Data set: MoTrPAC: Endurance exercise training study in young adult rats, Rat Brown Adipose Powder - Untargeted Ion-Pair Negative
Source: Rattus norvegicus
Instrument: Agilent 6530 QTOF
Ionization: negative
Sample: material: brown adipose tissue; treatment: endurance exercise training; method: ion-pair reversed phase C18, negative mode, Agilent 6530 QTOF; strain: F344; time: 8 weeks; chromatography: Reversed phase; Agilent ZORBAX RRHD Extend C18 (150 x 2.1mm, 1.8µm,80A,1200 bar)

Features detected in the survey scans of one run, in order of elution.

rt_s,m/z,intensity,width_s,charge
159,505.001,4.2e3,24,-
159,492.946,4.1e3,22,-
159,534.920,3.5e3,34,1
159,368.922,3.5e3,72,-
159,518.951,3.3e3,27,-
159,210.922,3.3e3,33,-
159,614.923,3.2e3,16,-
159,512.934,2.6e3,24,-
159,600.955,2.6e3,14,-
159,522.969,2.4e3,7,-
160,232.869,7.5e3,73,-
160,638.973,7.3e3,16,-
160,416.977,5.4e3,20,-
160,378.904,4.4e3,18,-
160,396.876,4.4e3,21,-
160,592.937,4.1e3,13,-
160,510.934,4.0e3,23,-
160,218.007,3.8e3,31,-
160,382.011,2.8e3,18,-
160,536.906,2.5e3,14,-
160,611.921,2.4e3,19,-
161,422.998,6.7e3,19,-
161,532.924,4.1e3,28,-
161,352.946,3.5e3,74,-
161,374.925,3.3e3,25,-
161,234.866,3.2e3,26,-
161,608.908,2.4e3,26,-
162,450.923,3.6e3,35,-
162,235.979,3.0e3,28,-
162,472.864,2.9e3,17,-
162,594.936,2.7e3,16,-
163,452.919,2.6e3,30,-
164,376.922,2.6e3,23,-
165,440.968,3.1e3,17,-
165,338.999,2.8e3,17,-
166,438.971,2.7e3,26,-
168,514.956,3.1e3,25,-
169,174.993,2.7e3,23,-
170,432.954,3.2e3,19,-
179,369.053,3.8e3,10,-
182,129.061,1.0e4,11,1
182,287.050,6.0e3,10,-
182,211.064,3.0e3,10,-
183,305.023,6.9e3,16,1
183,327.005,4.2e3,11,-
183,504.991,3.6e3,6,-
183,409.007,2.6e3,11,-
186,387.117,5.7e3,9,-
186,290.001,2.8e3,4,-
188,217.854,4.1e3,23,-
190,358.947,4.6e3,14,-
190,212.913,2.9e3,18,-
192,276.941,5.3e3,19,-
193,452.911,3.2e3,11,-
193,376.918,2.6e3,29,-
193,458.922,2.5e3,31,-
194,294.914,2.6e3,24,-
197,412.933,3.2e3,77,-
200,574.949,3.2e3,35,-
200,452.917,2.4e3,20,-
201,334.977,4.2e3,24,-
201,420.933,2.4e3,21,-
201,522.969,2.4e3,28,-
202,410.938,3.6e3,38,-
203,340.994,5.7e3,34,-
203,440.966,3.9e3,27,-
203,434.950,6.2e3,36,-
203,558.959,3.1e3,25,-
203,554.873,2.5e3,35,-
204,189.957,3.8e3,37,-
204,494.936,3.0e3,28,-
204,202.987,2.5e3,30,-
206,267.935,5.2e3,39,-
206,518.950,2.8e3,30,-
206,436.948,2.7e3,52,-
207,492.946,3.1e3,30,-
207,390.860,2.6e3,23,-
209,353.961,2.5e3,20,-
214,529.923,3.9e3,34,-
215,429.949,4.3e3,38,-
215,232.976,2.6e3,30,-
216,176.988,2.8e3,34,-
217,249.978,7.1e3,39,-
217,347.946,3.8e3,37,-
217,251.974,3.2e3,29,-
218,447.921,3.1e3,41,-
219,365.919,4.7e3,39,-
219,118.926,3.4e3,30,-
219,383.013,3.2e3,7,-
220,349.076,6.1e3,7,1
220,443.035,5.6e3,7,-
220,535.154,4.8e3,5,1
220,425.063,4.2e3,7,-
220,440.028,3.3e3,6,-
220,507.065,3.1e3,6,-
220,406.992,2.9e3,6,-
220,445.030,2.6e3,6,-
221,385.010,3.1e3,6,-
222,436.108,6.0e3,5,-
222,244.015,3.4e3,4,-
